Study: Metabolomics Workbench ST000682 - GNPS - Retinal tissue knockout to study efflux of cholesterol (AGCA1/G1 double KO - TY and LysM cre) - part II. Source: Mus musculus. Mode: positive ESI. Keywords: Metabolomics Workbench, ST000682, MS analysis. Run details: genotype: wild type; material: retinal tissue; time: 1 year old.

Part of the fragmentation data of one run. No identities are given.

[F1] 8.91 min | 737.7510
264.2717   2
579.5363   5
614.6328   4
632.6340   27
650.4626   5
650.4920   2
650.6437   5
672.6270   100
702.5837   3
708.4108   6
708.5313   2
708.6184   6
708.6994   42
737.7441   8

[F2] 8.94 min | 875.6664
59.0625   2
184.0735   1
385.2720   2
525.4304   11
788.6165   7
835.6612   3
853.6707   7
870.4132   1
870.4497   3
870.5971   2
870.7009   45
870.8049   1
875.6570   100

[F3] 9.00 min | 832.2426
184.0735   1
239.0950   3
285.0106   1
299.0615   7
355.0705   20
359.0295   2
373.0826   1
415.0370   2
429.0906   3
503.1086   3
577.1262   2
649.4664   28
815.2196   1
832.2430   100

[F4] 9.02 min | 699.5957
441.2917   4
579.5328   3
601.5172   4
647.4594   100
699.5942   15

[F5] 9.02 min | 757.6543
59.0625   2
579.5364   11
601.5144   15
647.4563   100
699.4913   52
699.5967   42
757.6480   26

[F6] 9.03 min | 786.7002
88.1132   3
184.0732   21
207.9972   4
367.2479   2
579.5328   13
601.5150   16
647.4559   100
698.4836   4
699.4930   49
699.5976   42
757.5566   41
757.6521   70
758.0677   5
786.7068   21

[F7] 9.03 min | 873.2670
184.0728   17
207.9990   4
579.5316   8
601.5195   9
647.4573   50
699.4891   31
699.5956   24
757.5609   23
757.6602   38
757.7404   4
786.5223   38
786.5986   100
786.6991   31
873.2665   24

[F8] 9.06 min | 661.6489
269.2269   3
339.2882   3
346.3311   4
360.3505   6
625.5184   24
625.5987   4
626.4447   3
626.5191   10
626.5484   4
626.6078   100
661.6498   16

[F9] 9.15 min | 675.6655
281.2847   6
360.3524   69
638.5933   11
640.6294   100
641.6955   35
641.9204   6
642.0880   34
642.1240   5
642.3028   14
642.4774   68
642.6705   23
642.8832   26
658.6413   9
675.6680   11

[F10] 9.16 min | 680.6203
360.3532   1
607.3912   1
640.6315   3
645.6449   1
663.4556   2
678.4578   5
680.6231   100

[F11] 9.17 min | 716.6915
59.0631   40
581.5433   3
680.6186   19
696.5987   96
716.6962   100

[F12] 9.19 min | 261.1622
98.9731   79
140.0035   86
141.0082   39
155.0705   49
158.0111   61
159.0196   57
178.0450   87
191.0824   36
195.0207   63
195.0487   91
196.0194   100
201.0647   76
201.0835   64
244.1222   66

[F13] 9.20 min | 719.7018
59.0625   10
60.0661   2
60.0831   3
184.0745   4
261.1267   7
281.2842   11
404.3603   2
578.5123   2
604.5505   3
641.6347   6
642.6339   12
684.6359   10
701.7006   3
719.6987   100

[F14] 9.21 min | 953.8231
149.0225   5
205.0857   9
279.1597   36
360.3517   8
640.6301   100
658.6400   2
675.6674   34
719.7001   5
953.8091   13

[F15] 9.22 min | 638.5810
149.0229   45
150.0265   16
205.0841   32
206.0916   16
241.1938   4
279.1595   41
280.1597   52
453.1248   7
509.1840   8
571.5975   7
575.4992   100
575.5874   5
621.2866   5
621.3190   21

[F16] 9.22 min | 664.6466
149.0244   1
205.0857   2
206.0884   1
279.1589   3
280.1630   3
496.2700   2
509.1849   1
552.3315   1
565.2474   1
575.5042   10
608.3884   2
621.3163   5
638.6100   17
664.6481   100

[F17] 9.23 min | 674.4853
359.3468   18
638.6202   4
639.6226   100
657.6324   3
664.6513   9

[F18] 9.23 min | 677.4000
359.3474   4
360.3529   8
361.3561   14
362.3591   10
639.6252   21
640.6258   6
641.6340   11
642.6346   100
660.6472   4

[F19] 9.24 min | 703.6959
361.3584   2
642.6361   33
644.6409   20
679.6163   100
703.6938   4

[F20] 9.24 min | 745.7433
88.1125   7
642.6361   35
644.6440   18
679.6161   100
703.5744   3
703.6768   4
703.7109   5
745.7451   8

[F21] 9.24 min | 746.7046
88.1129   4
89.0725   3
640.6300   3
641.6402   3
642.6353   28
644.6409   15
679.6140   100
680.6250   5
686.6473   2
703.5887   5
703.6723   3
703.7026   5
746.7023   7

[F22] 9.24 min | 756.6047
337.2432   5
355.2528   11
642.6354   20
644.6374   10
679.6156   63
680.6198   4
686.6368   3
696.5638   8
696.5913   21
703.6977   4
745.7267   4
746.5795   3
746.7106   16
756.6092   100

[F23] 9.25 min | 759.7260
337.2392   2
355.2536   21
373.2657   6
416.3107   2
640.6352   4
642.6404   10
644.6384   3
679.6141   35
696.5862   40
703.7047   3
745.7463   4
746.6068   2
746.7273   7
756.6072   100

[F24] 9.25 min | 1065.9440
149.0233   12
279.1541   5
355.2515   17
391.2838   71
640.6279   46
642.6365   9
644.6431   6
675.6686   11
679.6192   32
696.5883   35
756.6077   100
759.5807   14
759.7274   9
1065.9575   6

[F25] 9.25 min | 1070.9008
355.2534   4
391.2836   42
413.2649   91
640.6288   38
642.6320   4
675.6644   9
679.6136   18
680.6209   90
696.5878   18
756.6013   54
759.5905   6
759.7313   4
1065.9570   5
1070.9015   100

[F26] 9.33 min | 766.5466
651.5345   8
663.4584   3
680.6232   100
716.4547   2
716.5524   3
716.6896   10
749.5003   3
766.5457   25

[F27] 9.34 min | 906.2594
239.0941   4
299.0616   4
355.0717   13
359.0276   4
429.0912   18
581.5406   3
651.5353   11
680.6172   52
681.6358   3
716.6894   3
749.5081   3
766.5438   32
766.7372   7
906.2610   100

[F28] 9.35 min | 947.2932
59.0635   3
239.0944   3
299.0629   3
355.0710   9
359.0293   3
429.0898   15
651.5390   4
680.6252   14
766.5441   11
766.7338   4
906.2595   100
906.5464   4
906.7023   4
947.2925   40

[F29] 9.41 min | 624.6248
311.2939   3
340.3671   6
425.3042   6
425.3227   3
442.3332   4
449.3380   25
478.2476   3
478.3936   100
607.5999   3
624.6307   48

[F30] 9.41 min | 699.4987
197.0785   7
311.3031   9
340.3527   7
425.3155   5
449.3343   31
478.3910   100
478.4483   5
579.5325   12
601.5076   8
601.5338   6
624.3661   5
624.4910   7
624.6310   69
699.4987   68

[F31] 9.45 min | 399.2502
59.0630   3
149.0224   100
149.1369   3
197.0802   5
199.0684   3
205.0923   5
251.0514   9
279.0921   8
279.1599   5
380.2281   3
380.2470   7
380.2817   31
380.3495   5
399.2490   17

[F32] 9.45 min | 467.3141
149.0233   100
181.0851   4
197.0827   12
199.0667   8
205.0861   6
279.0937   9
279.1609   5
299.1674   8
301.1359   4
380.2225   6
380.2807   58
399.1955   8
399.2541   29
399.3201   30

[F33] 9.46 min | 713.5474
197.0786   10
367.2538   2
380.2821   5
399.2509   2
439.3749   3
440.3958   5
467.2712   2
496.4488   3
603.4396   9
603.5320   100
603.6314   3
645.4897   18
645.6154   14
713.5478   10

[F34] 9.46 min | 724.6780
197.0808   8
325.3232   3
412.3536   3
440.4037   6
467.3155   6
496.4384   4
603.4459   9
603.5333   75
645.4999   7
645.6177   7
713.5520   16
713.6543   19
713.6902   5
724.6780   100

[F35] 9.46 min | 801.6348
219.1730   5
325.3094   7
380.2857   3
440.3904   4
603.4398   4
603.5338   40
645.4827   6
645.6281   3
713.5558   9
713.6487   8
724.5087   4
724.5398   3
724.6834   100
801.6389   21

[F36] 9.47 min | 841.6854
197.0808   14
627.5516   4
656.5735   6
713.5524   4
724.6930   5
763.6088   3
795.6327   37
801.6336   3
812.5567   5
812.6574   100
833.5065   3
833.5823   94
833.8146   3
841.6852   7

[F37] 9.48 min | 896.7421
197.0812   8
656.5762   11
724.6959   6
795.6323   40
812.6638   100
833.5886   82
833.6677   7
841.5907   8
841.7358   15
841.7890   8
882.5184   6
882.7288   34
882.7897   7
896.7400   20

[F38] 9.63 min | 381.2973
60.0829   5
102.1281   100
103.1315   38
149.0229   36
179.1053   4
218.1056   3
235.1684   26

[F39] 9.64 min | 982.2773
239.0962   5
299.0609   9
355.0698   9
359.0301   4
415.0400   3
429.0907   14
431.0910   3
503.1065   11
505.1054   2
603.5334   81
603.6406   2
980.2836   100
980.6091   8
982.2755   74

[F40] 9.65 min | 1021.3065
59.0630   3
299.0616   6
355.0721   4
359.0294   3
429.0886   6
431.0878   3
503.1060   5
505.1115   3
603.5331   29
980.2800   63
980.5880   4
982.2762   100
982.7748   11
1021.3064   45

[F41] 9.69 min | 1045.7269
695.5063   14
1005.7703   2
1032.8322   79
1040.7705   98
1040.9376   3
1040.9921   3
1045.7234   100

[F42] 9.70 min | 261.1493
98.9780   61
140.0012   87
141.0033   33
158.0109   83
159.0155   100
177.0037   61
177.0406   96
178.0248   42
178.0428   75
178.0616   32
195.0160   47
201.0624   79
242.9762   87
244.1528   43

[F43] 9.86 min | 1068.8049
595.4758   2
597.4872   20
599.5043   13
723.5347   5
754.6942   9
847.6718   3
859.7273   4
877.7324   13
894.5743   2
894.7569   100
894.8690   3
1068.7942   59

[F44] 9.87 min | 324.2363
59.0558   62
69.0721   14
87.0473   30
88.1249   10
101.0565   11
102.1299   5
115.0730   100
149.0219   26
149.0342   7
205.0828   23
289.1948   55
307.1894   28
307.2035   28

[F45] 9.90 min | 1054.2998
299.0631   4
355.0695   11
429.0888   7
503.1097   6
573.4910   13
579.5347   19
623.5041   5
645.4893   4
651.5352   10
792.5512   8
792.7147   12
901.7367   4
918.7596   100
1054.2983   97

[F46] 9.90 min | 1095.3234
239.0959   3
299.0622   5
355.0711   10
429.0865   8
503.1072   7
573.4879   6
579.5361   6
651.5309   4
792.5560   5
792.7244   3
918.7601   43
1054.3014   100
1054.8013   5
1095.3281   39

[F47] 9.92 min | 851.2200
492.4024   35
495.4429   8
507.4547   7
509.4572   33
521.4464   7
521.4665   15
523.4686   7
535.4676   20
537.4789   18
549.5018   11
780.5591   7
780.7091   100
780.7857   13
851.2239   29

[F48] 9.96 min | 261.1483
139.9992   68
140.9903   78
141.0043   52
152.0598   21
157.9354   28
158.0114   100
159.0208   54
177.0436   55
181.0404   23
181.1319   42
181.1672   26
195.0180   33
198.9930   60
219.0869   50

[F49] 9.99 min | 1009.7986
901.7234   100
989.7057   34
989.8510   3
1009.8006   19

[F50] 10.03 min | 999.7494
599.5038   7
623.5029   8
649.5185   10
671.4971   3
695.5084   2
927.7448   3
944.7682   100
994.5898   3
994.7862   62
994.9020   4
999.7501   70

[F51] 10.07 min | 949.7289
599.5022   4
879.7419   3
894.7524   3
896.7716   25
899.7138   100
949.7380   68

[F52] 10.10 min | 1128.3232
239.0953   2
299.0612   3
355.0698   8
429.0888   10
503.1076   3
575.5046   2
920.7694   16
925.7278   72
1111.2965   3
1128.3206   100

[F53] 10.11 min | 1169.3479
355.0691   5
429.0895   7
503.1113   2
891.2541   3
920.7722   3
925.7284   17
1111.2872   3
1128.3201   100
1128.8802   4
1169.3473   58

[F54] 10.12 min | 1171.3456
59.0627   4
429.0861   2
891.2593   5
925.7323   9
1128.3151   68
1169.3484   100
1171.3510   99

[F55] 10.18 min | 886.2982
580.8282   4
581.8362   46
582.8384   5
612.8878   2
613.8931   24
614.8981   2
886.2988   100

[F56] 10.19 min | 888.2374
580.8320   4
581.8346   49
582.8391   12
583.8420   10
613.8940   25
614.8935   6
615.8994   6
886.2996   100

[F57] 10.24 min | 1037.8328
651.5341   25
695.5070   4
972.8057   5
977.7580   100
979.7689   3
996.7990   95
1037.8444   3

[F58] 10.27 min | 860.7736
184.0724   6
535.4742   7
537.4897   7
549.4878   8
561.4878   20
563.5038   28
575.5051   16
587.5090   7
589.5202   11
601.5223   5
603.5359   5
834.5947   93
834.7563   80
860.7723   100

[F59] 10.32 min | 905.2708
549.4899   26
551.5052   37
575.5062   78
577.5177   25
603.5406   5
848.7752   100

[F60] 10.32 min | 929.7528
549.4849   2
551.5043   4
575.5033   10
577.5197   2
647.5015   1
672.5084   1
848.7728   16
904.7480   3
905.2861   8
905.7493   19
929.7590   100

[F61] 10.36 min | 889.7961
551.5056   5
575.5031   43
577.5189   38
601.5190   45
603.5341   5
857.7587   6
874.7859   100
889.7943   8

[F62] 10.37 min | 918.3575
611.9218   9
612.8832   48
613.8895   100
614.8971   49
615.3299   6
615.5237   10
615.6992   4
615.8942   12
915.4249   8
918.3495   86

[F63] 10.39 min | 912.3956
601.5217   40
603.5385   22
606.8482   8
607.8542   89
608.8610   100
609.8670   92
610.8737   68
611.8798   50
612.8864   32
613.8918   15
879.7430   14
883.7801   8
900.8057   76
909.4005   5

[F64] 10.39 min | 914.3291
607.8575   6
608.8634   13
609.8668   55
610.8733   56
611.8788   46
612.8855   29
613.8918   13
614.8974   2
911.4100   2
912.3197   12
914.3276   100

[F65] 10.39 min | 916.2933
609.8715   6
610.8760   28
611.8800   100
612.8860   85
613.8920   48
614.8970   10
913.4221   4
914.3334   5

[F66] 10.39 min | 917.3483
610.9003   5
611.8804   32
612.8853   100
613.8912   80
614.8972   18
615.8992   2
914.4238   5
917.3459   73

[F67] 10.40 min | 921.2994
611.8828   4
612.8881   22
613.8944   18
614.8963   12
615.9000   17
616.9020   14
617.9033   1
632.8547   1
633.8581   1
917.3470   3
918.3638   2
921.3041   100

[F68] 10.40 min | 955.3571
59.0632   6
922.3047   97
939.2853   100
955.3572   60

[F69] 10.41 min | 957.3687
59.0632   8
922.3055   30
939.2869   31
955.3584   29
955.7778   9
957.3708   100

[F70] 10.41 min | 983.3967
922.3010   21
939.2858   19
955.3518   19
955.7717   6
957.3704   100
957.7939   3
983.3954   8

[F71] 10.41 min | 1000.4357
655.5737   4
918.2853   3
922.3032   21
923.3088   5
939.2794   21
955.3503   18
955.7708   6
957.3695   100
983.2719   13
983.4034   13
983.8071   4
1000.4356   18

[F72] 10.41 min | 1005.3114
655.5698   10
918.2736   5
922.3076   19
923.3110   38
939.2872   20
955.3539   18
957.3687   100
983.2791   12
983.3864   11
983.8024   6
1000.2910   19
1000.4304   23
1000.8320   51
1005.3107   50

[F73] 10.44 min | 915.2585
609.8682   11
610.8741   95
611.8809   100
612.8866   64
613.8927   25
614.8964   4
912.4137   3

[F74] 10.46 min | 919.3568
610.8737   1
611.8832   2
612.8879   3
613.8936   29
614.8972   53
615.9011   4
915.3382   2
916.4250   1
919.3525   100

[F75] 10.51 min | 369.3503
88.1137   43
89.1206   15
90.1259   15
119.0888   12
123.1193   15
133.1028   23
135.1180   15
147.1194   29
161.1375   41
175.1376   10
175.1525   19
217.9112   11
266.9839   13
369.3483   100

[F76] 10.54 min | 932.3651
551.4958   2
575.5026   9
577.5199   96
579.5301   7
603.5344   56
605.5520   4
627.9048   3
876.8020   80
929.7693   100
932.3708   15

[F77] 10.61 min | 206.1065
57.0730   4
119.0251   4
119.0374   3
121.0303   9
122.0330   8
123.9660   10
145.9700   4
149.0242   51
150.0257   100
164.9792   3
165.0155   3
182.9631   20
182.9771   3
189.1052   7

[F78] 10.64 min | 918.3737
612.8870   5
613.8934   52
614.8984   4
843.7451   3
907.7783   100

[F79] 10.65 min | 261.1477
98.9788   32
112.9663   22
130.0809   18
139.9992   29
142.0328   25
158.0085   20
159.0178   100
160.0376   20
177.0019   26
177.0390   28
178.0152   94
178.0423   21
242.9793   16
243.1421   16

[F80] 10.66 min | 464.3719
74.0978   100
88.1141   5
102.1274   5
167.0833   7
260.9785   5
261.1052   5
261.1255   6
261.1354   12
337.1159   5
337.1440   9
337.2059   70
337.2287   18
337.2955   8
464.3747   34

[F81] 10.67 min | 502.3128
88.1128   49
165.0889   11
261.1313   17
337.1497   12
337.2176   100
337.2819   23
361.2794   27
464.2331   14
464.2662   11
464.3164   16
464.3509   11
464.3729   95
485.3325   12
485.3589   13

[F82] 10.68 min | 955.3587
579.5356   53
601.5193   11
603.5366   11
605.5520   5
606.5566   3
609.5726   4
629.5552   9
653.5508   4
654.5511   4
656.5723   3
694.5391   9
902.8184   100
938.8257   5
955.3663   39

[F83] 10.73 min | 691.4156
301.1416   33
413.2668   100
691.4155   36

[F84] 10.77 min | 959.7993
607.5680   2
872.7904   4
874.7942   1
883.7735   46
952.7256   1
952.8287   12
957.6511   1
957.8026   30
959.8073   100

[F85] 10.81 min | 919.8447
579.5346   13
871.7745   56
909.7598   4
909.8556   100
919.8539   8

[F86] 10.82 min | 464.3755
74.0983   100
88.1106   3
464.3722   10

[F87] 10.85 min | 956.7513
871.7755   30
874.7823   3
907.8529   3
930.7407   3
930.8517   3
936.8021   5
936.8975   100
956.7549   38

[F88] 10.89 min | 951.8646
102.1294   3
579.5363   7
871.7880   7
887.7440   100
937.8893   98

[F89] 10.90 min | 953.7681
579.5399   7
871.7733   100
887.7490   56
937.8881   54
950.7020   2
950.7421   5
950.9116   29
951.7079   4
951.7659   10
951.8580   9
951.9189   35
953.7796   77

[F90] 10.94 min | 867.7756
579.5374   52
580.5408   100

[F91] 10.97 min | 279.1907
57.0722   2
121.0289   12
149.0234   100
149.8221   6
150.0076   2
205.0859   15
